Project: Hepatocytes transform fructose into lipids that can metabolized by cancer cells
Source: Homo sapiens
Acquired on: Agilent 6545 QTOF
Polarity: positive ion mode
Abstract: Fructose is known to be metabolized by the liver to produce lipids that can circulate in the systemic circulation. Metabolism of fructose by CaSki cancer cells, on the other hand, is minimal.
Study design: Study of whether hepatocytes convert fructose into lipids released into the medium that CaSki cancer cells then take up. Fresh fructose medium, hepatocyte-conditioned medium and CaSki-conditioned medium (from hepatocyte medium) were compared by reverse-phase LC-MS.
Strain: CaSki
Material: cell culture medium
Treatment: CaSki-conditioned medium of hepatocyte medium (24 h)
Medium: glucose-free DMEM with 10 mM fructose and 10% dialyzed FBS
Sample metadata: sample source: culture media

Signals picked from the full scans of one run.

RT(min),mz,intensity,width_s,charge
6.15,748.8,9.5e2,18,-
6.21,336.3,1.4e3,9,1
6.24,792.8,6.3e2,11,-
6.37,590.3,1.1e3,7,1
6.39,576.3,1.6e3,7,1
6.40,433.2,9.2e2,7,-
6.41,792.8,7.2e2,13,-
6.50,748.8,1.0e3,20,-
6.50,352.3,7.4e2,9,-
6.55,283.3,1.5e3,26,-
6.55,570.5,6.3e2,15,-
6.60,792.8,7.4e2,45,-
6.68,526.4,6.3e2,16,-
6.70,968.8,6.9e2,360,-
6.71,482.4,7.8e2,14,-
6.77,283.3,1.4e3,9,-
6.80,411.2,6.7e2,8,-
6.85,748.8,9.8e2,18,-
6.94,748.8,1.1e3,5,-
7.28,748.8,9.1e2,34,-
7.40,918.6,6.7e2,7,1
7.42,710.4,7.0e2,7,-
7.42,654.3,7.9e4,6,1
7.42,637.3,3.2e4,6,1
7.42,659.3,6.7e3,6,1
7.42,675.3,1.7e3,7,-
7.43,724.4,3.3e4,6,1
7.44,738.4,1.7e4,7,1
7.44,681.3,4.2e3,7,1
7.45,752.4,1.1e3,6,1
7.45,676.3,6.8e2,6,-
7.52,234.2,1.1e3,7,-
7.56,792.8,8.6e2,24,-
7.60,748.8,9.0e2,5,-
7.61,283.3,1.6e3,59,-
7.81,748.8,7.8e2,17,-
7.81,563.6,6.3e2,213,-
7.95,440.4,2.7e3,2,-
8.00,748.8,8.1e2,5,-
8.03,440.4,9.2e3,5,1
8.10,354.3,8.5e2,7,-
8.11,594.8,1.4e3,478,-
8.13,283.3,1.7e3,36,-
8.30,270.3,6.2e2,9,-
8.32,748.8,6.7e2,16,-
8.63,748.8,6.9e2,8,-
8.64,792.8,7.6e2,78,-
8.65,396.9,1.8e3,627,-
8.77,748.8,8.4e2,8,-
8.83,326.3,7.5e2,7,-
8.86,430.4,9.9e2,2,-
8.90,473.4,5.4e3,7,1
8.90,430.4,1.5e3,10,-
8.90,175.1,8.6e2,5,-
8.91,408.3,3.7e3,6,1
8.91,487.4,1.4e3,8,1
8.92,228.2,2.8e3,7,1
8.92,250.2,8.4e2,6,-
8.93,748.8,6.4e2,6,-
8.93,193.2,8.9e2,8,-
8.93,211.2,8.8e2,6,-
8.93,226.2,6.0e2,7,-
8.94,424.3,9.6e2,7,-
8.98,748.8,6.3e2,6,-
8.98,283.3,1.9e3,69,-
9.07,792.8,6.6e2,3,-
9.22,748.8,6.7e2,12,-
9.29,748.8,5.9e2,4,-
9.35,748.8,6.7e2,2,-
9.37,748.8,6.7e2,6,-
9.45,244.2,5.9e2,5,-
9.46,473.4,5.3e3,6,1
9.46,228.2,2.0e3,6,1
9.46,424.3,8.5e2,7,-
9.46,408.3,2.4e3,6,1
9.46,487.4,1.3e3,6,1
9.46,193.2,8.9e2,7,-
9.46,198.2,6.9e2,5,-
9.46,430.4,6.9e2,2,-
9.46,221.2,6.8e2,6,-
9.47,430.4,1.4e3,6,-
9.47,250.2,7.9e2,6,-
9.47,175.1,5.9e2,4,-
9.49,792.8,8.5e2,30,-
9.51,334.3,7.1e2,6,-
9.59,814.8,7.1e2,49,-
9.61,792.8,6.6e2,5,-
9.61,748.8,5.9e2,3,-
9.67,748.8,5.8e2,2,-
9.77,792.8,7.6e2,18,-
9.78,654.3,6.3e2,5,-
9.80,724.4,7.9e2,6,-
9.88,418.9,1.7e3,453,-
9.91,748.8,6.0e2,8,-
10.17,792.8,7.1e2,7,-
10.18,563.6,5.8e2,12,-
10.19,280.3,1.4e3,11,-
10.19,616.8,1.1e3,280,-
10.20,283.3,2.9e3,10,-
10.21,304.3,2.5e3,6,1
10.21,430.4,1.2e3,9,1
10.23,282.3,1.4e4,11,-
10.23,408.3,7.7e2,7,-
10.24,284.3,4.3e3,6,1
10.24,256.3,2.1e3,11,-
10.44,703.5,6.2e2,12,1
10.51,792.8,6.4e2,21,-
10.54,681.5,7.7e2,8,-
10.55,310.3,4.6e3,7,1
10.65,659.5,9.4e2,9,1
10.67,638.0,7.0e2,11,-
10.69,637.5,8.8e2,9,-
10.77,638.8,8.5e2,327,-
10.78,616.0,7.2e2,10,-
10.80,615.5,1.0e3,8,1
10.88,792.8,6.2e2,5,-
10.89,593.4,1.1e3,10,-
10.89,593.9,8.2e2,11,-
10.95,310.3,1.9e3,7,1
10.97,792.8,8.1e2,4,-
10.99,571.4,1.1e3,7,-
11.00,469.4,2.1e3,7,1
11.00,298.3,1.2e3,7,-
11.00,571.9,9.3e2,7,-
11.00,572.4,6.7e2,16,-
11.03,468.4,6.9e3,6,-
11.03,792.8,6.4e2,8,-
11.07,336.3,5.7e3,6,1
11.09,549.9,7.3e2,7,-
11.09,319.3,6.9e2,6,-
11.12,549.4,1.1e3,12,-
11.16,792.8,6.0e2,3,-
11.21,527.9,7.1e2,10,-
11.24,527.4,7.8e2,11,-
11.26,792.8,6.8e2,29,-
11.29,505.4,7.5e2,9,-
11.44,336.3,7.0e2,10,-
11.55,276.3,1.1e3,6,-
11.56,904.7,5.9e2,9,-
11.58,458.4,8.6e2,6,-
11.60,478.4,1.1e3,7,1
11.60,391.3,8.4e2,6,-
11.61,413.3,8.5e2,6,1
11.67,860.7,8.2e2,7,1
11.82,458.4,2.8e3,6,1
11.82,816.6,8.1e2,8,1
11.83,371.3,6.6e3,5,1
11.83,393.3,6.4e3,5,1
11.83,409.3,8.5e2,5,-
11.84,536.4,9.4e2,5,-
11.84,472.4,7.1e2,6,-
11.84,259.2,6.8e2,5,-
11.85,336.3,6.1e2,7,-
11.95,772.6,9.5e2,6,1
12.13,728.6,8.5e2,6,1
12.14,1094.6,6.4e2,5,-
12.16,660.8,6.2e2,10,-
12.16,792.8,5.9e2,41,-
12.20,1095.3,6.2e2,23,-
12.23,1094.7,7.6e2,13,-
12.23,1095.1,7.4e2,16,-
12.24,1094.9,9.4e2,14,-
12.27,684.6,7.6e2,7,1
12.31,724.4,2.4e3,2,-
12.32,417.2,8.3e2,6,-
12.35,736.4,4.7e3,6,1
12.35,694.4,1.2e3,6,1
12.35,1263.6,6.9e2,4,1
12.36,708.4,1.4e5,6,1
12.36,722.4,8.4e4,5,1
12.36,638.3,3.0e4,5,1
12.36,621.3,2.9e4,5,1
12.36,643.3,2.0e4,6,1
12.36,659.3,3.7e3,6,1
12.36,679.4,7.3e2,8,1
12.37,665.3,3.3e3,6,1
12.38,725.4,8.8e2,6,-
12.45,640.5,8.9e2,6,-
12.53,540.4,3.3e3,6,1
12.60,202.9,1.0e3,263,-
12.62,596.5,9.0e2,6,1
12.64,462.8,1.2e3,273,-
12.67,312.3,7.6e3,5,1
12.68,304.3,2.3e3,6,1
12.68,283.3,1.8e3,9,-
12.68,440.9,1.8e3,312,-
12.68,408.3,6.5e2,8,-
12.69,334.3,1.7e3,4,1
12.69,256.3,1.6e3,8,1
12.71,280.3,1.0e3,8,1
12.71,284.3,8.3e2,11,-
12.75,660.8,6.1e2,38,-
12.76,619.6,2.5e3,10,1
12.79,283.3,1.1e3,10,-
12.79,552.5,5.9e2,3,1
12.81,698.7,2.5e3,8,1
12.81,226.2,1.9e3,7,1
12.81,170.2,1.5e3,7,-
12.81,536.4,9.0e2,6,1
12.82,338.3,5.9e5,5,1
12.82,675.7,2.7e5,5,1
12.82,212.2,1.8e3,6,-
12.82,198.2,1.7e3,7,-
12.82,240.2,1.5e3,7,1
12.83,360.3,1.8e4,9,1
12.83,321.3,7.7e3,6,1
12.83,697.7,5.2e3,8,-
12.83,268.3,1.6e3,7,1
12.83,303.3,1.6e3,7,1
12.83,254.2,1.6e3,7,1
12.83,184.2,1.6e3,6,-
12.83,552.5,9.4e2,3,-
12.84,382.4,2.1e3,10,1
12.84,156.1,1.5e3,6,-
12.84,296.3,1.2e3,6,1
12.85,220.9,2.9e3,541,-
12.86,376.3,1.5e3,10,-
13.01,508.5,6.3e2,9,-
13.18,619.6,9.4e2,7,1
13.20,338.3,6.9e4,6,1
13.20,321.3,1.0e3,8,-
13.20,697.7,1.0e3,5,1
13.20,376.3,6.5e2,7,-
13.20,675.7,6.8e3,5,1
13.21,360.3,2.4e3,6,1
13.21,283.3,1.1e3,38,-
13.27,419.3,1.1e3,38,-
13.28,642.4,1.3e3,6,1
13.28,441.3,1.2e3,38,-
13.28,713.5,6.9e2,6,-
13.30,712.5,1.4e3,6,-
13.30,506.4,1.3e3,39,1
13.75,579.5,6.2e2,6,-
13.82,283.3,9.7e2,26,-
13.88,520.4,6.9e2,30,-
14.12,242.9,2.2e3,278,-
14.17,829.6,6.9e2,6,-
14.18,801.6,7.0e3,5,1
14.19,822.5,5.4e3,6,1
14.19,806.5,1.2e3,5,1
14.20,828.6,1.1e3,6,-
14.21,219.2,9.1e2,6,-
14.75,283.3,9.3e2,112,-
14.78,362.3,8.7e2,6,-
14.79,701.7,9.9e2,4,-
14.80,340.4,2.1e4,6,1
14.80,679.7,1.3e3,4,1
14.80,388.4,9.5e2,6,-
14.81,638.4,1.2e3,6,1
14.82,705.7,6.3e2,5,-
14.82,652.4,6.0e2,6,-
14.83,366.4,7.1e3,6,1
14.90,568.5,1.8e3,6,1
14.93,264.9,1.3e3,269,-
14.94,522.5,9.7e2,7,1
14.96,536.5,7.1e2,6,-
14.98,740.5,1.1e3,5,1
14.98,670.5,9.9e2,5,-
15.04,304.3,7.9e2,3,-
15.18,366.4,1.3e3,6,1
15.28,531.4,6.5e2,4,-
15.29,553.4,6.6e2,4,-
15.29,618.5,5.8e2,4,-
15.34,564.4,8.8e2,5,1
15.34,569.4,8.3e2,5,-
15.36,332.3,8.4e2,8,-
15.39,318.3,1.2e3,7,-
15.88,487.4,7.3e2,6,-
15.89,552.5,1.1e3,6,1
15.90,465.4,7.7e2,4,-
16.31,522.6,8.9e2,7,-
16.38,652.6,7.1e2,18,-
16.40,673.5,6.4e2,15,1
16.45,651.6,1.3e3,26,-
16.60,684.6,3.5e3,5,1
16.60,698.6,2.1e3,5,1
16.60,597.5,1.9e3,6,1
16.61,369.4,5.9e2,5,-
16.62,368.4,1.2e3,7,1
17.00,283.3,1.0e3,8,-
17.04,304.3,7.4e2,11,-
17.04,486.4,6.0e2,6,-
17.05,1215.7,1.0e3,5,1
17.05,265.3,8.6e2,7,-
17.05,1199.8,6.5e2,4,1
17.05,924.3,6.0e2,4,1
17.07,346.3,6.6e2,6,-
17.07,371.3,6.1e2,6,-
17.08,256.3,6.2e3,7,-
17.08,280.3,3.8e3,7,1
17.08,338.3,3.2e3,7,1
17.08,1194.8,3.1e3,4,1
17.08,592.6,3.0e3,5,1
17.09,282.3,3.8e4,7,1
17.09,263.2,6.4e2,8,-
17.09,780.6,9.3e2,6,1
17.10,772.6,6.1e2,11,-
17.11,257.3,1.2e3,6,-
17.11,777.6,6.2e2,12,-
17.12,563.6,7.5e2,7,-
17.13,385.3,1.0e3,4,1
17.18,634.5,1.6e3,3,-
17.24,634.5,7.6e3,5,1
17.24,648.5,2.4e3,5,1
17.24,305.1,1.4e3,6,1
17.25,569.4,5.3e3,5,1
17.25,547.4,4.3e3,6,1
17.25,585.4,7.8e2,6,-
17.26,694.5,6.6e2,6,-
17.32,582.5,6.8e2,6,-
17.44,530.4,6.1e2,6,-
17.48,550.6,3.7e3,7,1
17.58,497.4,6.9e2,6,-
17.59,513.4,1.3e3,7,1
17.70,283.3,8.0e2,19,-
17.85,605.3,2.0e4,5,1
17.86,643.3,8.8e2,5,1
17.91,227.0,6.8e2,65,-
18.03,764.6,1.3e3,12,1
18.03,360.4,9.7e2,5,-
18.05,650.6,7.9e2,5,1
18.06,585.4,7.1e2,5,-
18.06,563.5,6.4e2,6,-
18.10,529.5,7.4e2,5,-
18.11,696.5,9.0e2,5,1
18.31,538.5,1.2e3,9,-
18.33,560.5,1.4e3,10,1
18.33,639.7,1.2e3,9,-
18.35,559.5,4.1e3,9,-
18.35,537.5,3.7e3,7,-
18.35,638.7,2.0e3,8,-
18.36,624.6,3.9e3,10,1
18.39,575.5,6.4e2,10,-
18.43,283.3,8.5e2,40,-
18.54,514.4,7.7e2,5,-
18.55,569.5,1.0e3,6,-
18.55,585.4,8.5e2,5,1
18.56,570.5,6.2e2,6,-
18.57,529.5,8.9e2,5,1
18.70,559.5,6.1e2,11,-
18.78,753.5,1.9e3,2,1
18.79,766.6,1.6e4,2,-
18.80,792.6,6.4e2,2,-
18.83,721.5,2.0e3,8,1
18.83,792.6,1.1e3,4,1
18.83,764.6,2.8e5,6,1
18.83,707.5,5.7e3,6,1
18.83,701.4,4.1e3,9,1
18.83,736.5,4.1e3,7,1
18.83,1363.9,1.1e3,6,1
18.84,750.6,4.5e5,7,1
18.84,663.5,1.1e5,6,1
18.84,685.4,4.0e4,7,1
18.84,680.5,2.2e4,6,1
18.84,778.6,1.6e4,6,1
18.84,1347.9,7.3e3,5,1
18.84,1342.9,2.1e3,4,1
18.85,688.4,6.2e2,7,-
18.87,703.4,8.0e2,8,-
19.15,512.4,3.6e3,5,1
19.15,766.6,6.2e2,6,-
19.28,714.6,6.3e2,7,1
19.47,565.6,2.8e3,3,1
19.49,587.5,4.1e3,7,1
19.49,666.7,2.1e3,7,1
19.51,652.7,4.0e3,7,1
19.51,603.5,6.2e2,8,-
19.70,587.5,5.8e2,8,-
19.74,591.5,7.7e2,6,-
19.82,288.9,5.9e2,62,-
19.88,684.2,6.3e2,5,1
19.96,575.5,8.4e2,9,-
19.98,167.1,9.5e2,5,-
19.99,569.4,1.4e4,7,1
19.99,163.1,3.7e3,5,1
19.99,219.2,1.9e3,4,1
19.99,402.4,8.9e2,5,-
20.00,548.5,2.2e5,5,1
20.00,475.4,3.0e4,5,1
20.00,553.5,1.5e4,6,1
20.00,419.4,1.0e4,5,1
20.00,531.5,2.6e3,5,1
20.00,205.1,7.6e2,5,-
20.40,529.5,1.6e3,6,1
20.44,615.6,1.1e3,6,1
20.44,694.7,5.8e2,6,1
20.46,680.7,1.2e3,5,1
20.46,593.6,7.8e2,6,-
20.51,283.3,8.1e2,39,-
20.59,671.5,1.0e3,5,1
20.60,529.5,6.2e2,4,-
20.63,619.5,1.2e3,6,1
20.77,758.2,2.8e3,4,1
21.05,808.6,7.2e2,14,-
21.05,722.5,6.3e2,13,-
21.07,728.5,6.4e2,11,-
21.08,806.6,3.6e3,14,-
21.09,792.6,6.6e3,12,1
21.10,727.5,1.2e3,13,-
21.12,705.5,1.1e3,13,1
